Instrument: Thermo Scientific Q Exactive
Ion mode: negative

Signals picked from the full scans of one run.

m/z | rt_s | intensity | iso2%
413.182 | 156 | 2.1e6 | -
357.192 | 156 | 4.9e6 | -
401.218 | 156 | 3.3e6 | -
239.129 | 156 | 2.2e6 | -
457.245 | 156 | 2.0e6 | -
263.628 | 156 | 1.8e6 | -
216.981 | 156 | 6.0e6 | -
389.183 | 156 | 4.2e6 | -
355.177 | 156 | 2.5e6 | -
143.108 | 156 | 1.9e6 | -
331.177 | 157 | 2.9e6 | -
373.151 | 157 | 2.8e6 | -
269.103 | 157 | 2.3e6 | -
421.208 | 157 | 1.9e6 | -
405.213 | 157 | 1.9e6 | -
389.542 | 157 | 4.3e6 | -
283.155 | 157 | 3.0e6 | -
371.172 | 157 | 4.0e6 | -
387.239 | 157 | 1.9e6 | -
327.182 | 157 | 1.7e6 | -
299.150 | 158 | 4.1e6 | -
433.317 | 158 | 3.6e6 | -
415.234 | 158 | 3.5e6 | -
341.270 | 158 | 2.4e6 | -
433.208 | 158 | 5.5e6 | -
357.156 | 158 | 4.7e6 | -
345.156 | 158 | 3.5e6 | -
385.187 | 158 | 2.5e6 | -
403.234 | 158 | 2.2e6 | -
419.229 | 158 | 2.5e6 | -
269.140 | 158 | 2.0e6 | -
201.113 | 158 | 1.9e6 | -
225.077 | 158 | 1.8e6 | -
315.145 | 159 | 1.5e7 | -
327.254 | 159 | 5.4e6 | -
473.239 | 159 | 1.9e6 | -
169.051 | 159 | 1.9e6 | -
287.150 | 159 | 4.6e6 | -
199.134 | 159 | 2.9e6 | -
255.088 | 159 | 2.8e6 | -
355.141 | 159 | 1.7e6 | -
389.530 | 159 | 2.3e6 | -
313.130 | 160 | 9.7e6 | -
243.124 | 160 | 6.0e6 | -
155.002 | 160 | 4.3e6 | -
285.135 | 160 | 3.9e6 | -
387.203 | 160 | 3.0e6 | -
295.119 | 160 | 2.8e6 | -
285.171 | 160 | 2.2e6 | -
301.130 | 160 | 9.6e6 | -
361.187 | 160 | 4.1e6 | -
253.108 | 160 | 3.9e6 | -
345.192 | 160 | 3.7e6 | -
297.135 | 160 | 3.2e6 | -
233.103 | 160 | 2.1e6 | -
514.284 | 160 | 1.1e7 | 6
417.214 | 160 | 5.4e6 | -
329.161 | 160 | 4.6e6 | -
227.129 | 160 | 3.7e6 | -
301.166 | 160 | 3.5e6 | -
387.167 | 160 | 3.4e6 | -
225.113 | 160 | 3.2e6 | -
197.082 | 160 | 3.1e6 | -
303.145 | 160 | 3.1e6 | -
271.155 | 160 | 2.9e6 | -
343.140 | 160 | 2.5e6 | -
431.193 | 160 | 2.5e6 | -
341.161 | 160 | 2.4e6 | -
373.187 | 161 | 8.0e6 | -
259.119 | 161 | 4.7e6 | -
229.108 | 161 | 4.3e6 | -
165.041 | 161 | 4.2e6 | -
225.062 | 161 | 4.0e6 | -
463.328 | 161 | 4.0e6 | -
287.114 | 161 | 3.5e6 | -
431.229 | 161 | 3.1e6 | -
213.077 | 161 | 3.1e6 | -
255.124 | 161 | 3.0e6 | -
329.125 | 161 | 2.6e6 | -
169.087 | 161 | 2.4e6 | -
359.208 | 161 | 2.4e6 | -
211.098 | 161 | 2.2e6 | -
267.124 | 161 | 1.9e6 | -
187.098 | 161 | 4.2e6 | -
227.093 | 161 | 3.9e6 | -
87.009 | 161 | 3.5e6 | -
215.093 | 162 | 1.5e7 | -
99.045 | 162 | 5.5e6 | -
157.051 | 162 | 5.2e6 | -
327.145 | 162 | 4.1e6 | -
313.166 | 162 | 3.7e6 | -
231.088 | 162 | 3.1e6 | -
113.061 | 162 | 3.0e6 | -
371.208 | 162 | 2.7e6 | -
213.113 | 162 | 2.7e6 | -
347.171 | 162 | 2.7e6 | -
97.066 | 162 | 2.3e6 | -
303.182 | 162 | 1.9e6 | -
257.103 | 162 | 9.7e6 | -
239.093 | 162 | 7.6e6 | -
271.119 | 162 | 6.4e6 | -
144.045 | 162 | 6.3e6 | -
185.082 | 162 | 6.3e6 | -
257.140 | 162 | 5.2e6 | -
245.103 | 162 | 4.6e6 | -
155.071 | 162 | 4.1e6 | -
275.114 | 162 | 2.4e6 | -
375.203 | 162 | 1.9e6 | -
289.166 | 162 | 1.8e6 | -
127.040 | 162 | 1.8e6 | -
241.108 | 162 | 6.3e6 | -
185.118 | 162 | 4.7e6 | -
199.098 | 162 | 3.6e6 | -
134.895 | 162 | 3.4e6 | -
317.125 | 162 | 2.8e6 | -
333.156 | 162 | 2.2e6 | -
331.140 | 162 | 1.2e7 | -
201.077 | 162 | 5.4e6 | -
319.140 | 162 | 4.9e6 | -
317.161 | 162 | 3.2e6 | -
321.156 | 162 | 2.0e6 | -
305.161 | 163 | 1.8e6 | -
171.103 | 163 | 5.3e6 | -
293.080 | 163 | 5.3e6 | 31
351.122 | 163 | 3.9e6 | 31
349.143 | 163 | 3.1e6 | 33
409.164 | 163 | 2.3e6 | 28
626.347 | 163 | 2.1e6 | -
393.169 | 163 | 2.1e6 | -
337.143 | 163 | 2.1e6 | -
407.184 | 163 | 2.1e6 | 26
365.247 | 164 | 3.5e7 | 32
393.278 | 164 | 1.5e7 | 32
307.096 | 164 | 8.7e6 | 32
602.346 | 164 | 5.8e6 | -
554.347 | 164 | 5.2e6 | -
582.378 | 164 | 3.4e6 | -
295.096 | 164 | 3.2e6 | -
299.223 | 164 | 2.7e6 | -
279.101 | 164 | 2.6e6 | -
315.218 | 164 | 2.3e6 | -
578.346 | 164 | 2.3e6 | -
321.111 | 164 | 2.3e6 | -
335.127 | 164 | 2.0e6 | -
309.111 | 164 | 2.0e6 | -
619.290 | 164 | 3.1e6 | -
353.138 | 164 | 2.9e6 | 34
301.202 | 164 | 2.3e6 | -
243.160 | 164 | 2.1e6 | -
257.176 | 164 | 2.0e6 | -
159.066 | 164 | 2.0e6 | -
500.279 | 164 | 7.0e6 | -
524.278 | 164 | 6.1e6 | -
452.279 | 164 | 4.8e6 | -
599.321 | 164 | 4.3e6 | -
285.208 | 164 | 4.0e6 | -
96.970 | 165 | 6.9e6 | -
579.306 | 165 | 5.4e6 | -
480.310 | 165 | 4.4e6 | -
98.967 | 165 | 2.7e6 | -
578.302 | 166 | 1.8e7 | -
530.302 | 166 | 1.7e7 | 30
558.334 | 166 | 1.1e7 | 32
554.302 | 166 | 8.0e6 | 26
602.303 | 166 | 7.0e6 | 27
580.298 | 166 | 6.0e6 | 6
142.973 | 167 | 6.3e6 | -
72.943 | 167 | 4.4e6 | -
140.976 | 167 | 6.4e6 | -
87.973 | 167 | 4.0e6 | -
144.970 | 167 | 2.2e6 | -
89.970 | 168 | 2.7e6 | -
195.976 | 169 | 5.9e6 | -
70.946 | 169 | 5.4e6 | -
193.979 | 169 | 4.4e6 | -
197.973 | 169 | 2.9e6 | -
143.071 | 177 | 1.8e6 | -
92.928 | 183 | 5.8e6 | -
94.925 | 183 | 4.0e6 | -
141.017 | 186 | 3.3e6 | -
254.982 | 203 | 7.4e6 | 5
283.265 | 222 | 9.6e6 | -
158.061 | 222 | 1.5e7 | -
255.233 | 225 | 1.2e7 | 1
80.917 | 227 | 3.3e6 | -
78.919 | 227 | 2.9e6 | -
173.046 | 235 | 2.4e6 | -
248.998 | 238 | 1.9e6 | -
273.135 | 238 | 1.8e6 | -
157.123 | 238 | 1.9e6 | -
213.150 | 240 | 6.0e6 | -
241.073 | 240 | 1.9e6 | -
215.093 | 242 | 2.7e6 | -
95.025 | 242 | 2.5e6 | 3
816.532 | 242 | 1.8e6 | -
96.970 | 243 | 3.5e6 | -
558.334 | 412 | 1.3e7 | 32
554.302 | 412 | 8.8e6 | 30
602.302 | 412 | 5.9e6 | 28
480.310 | 412 | 5.5e6 | 5
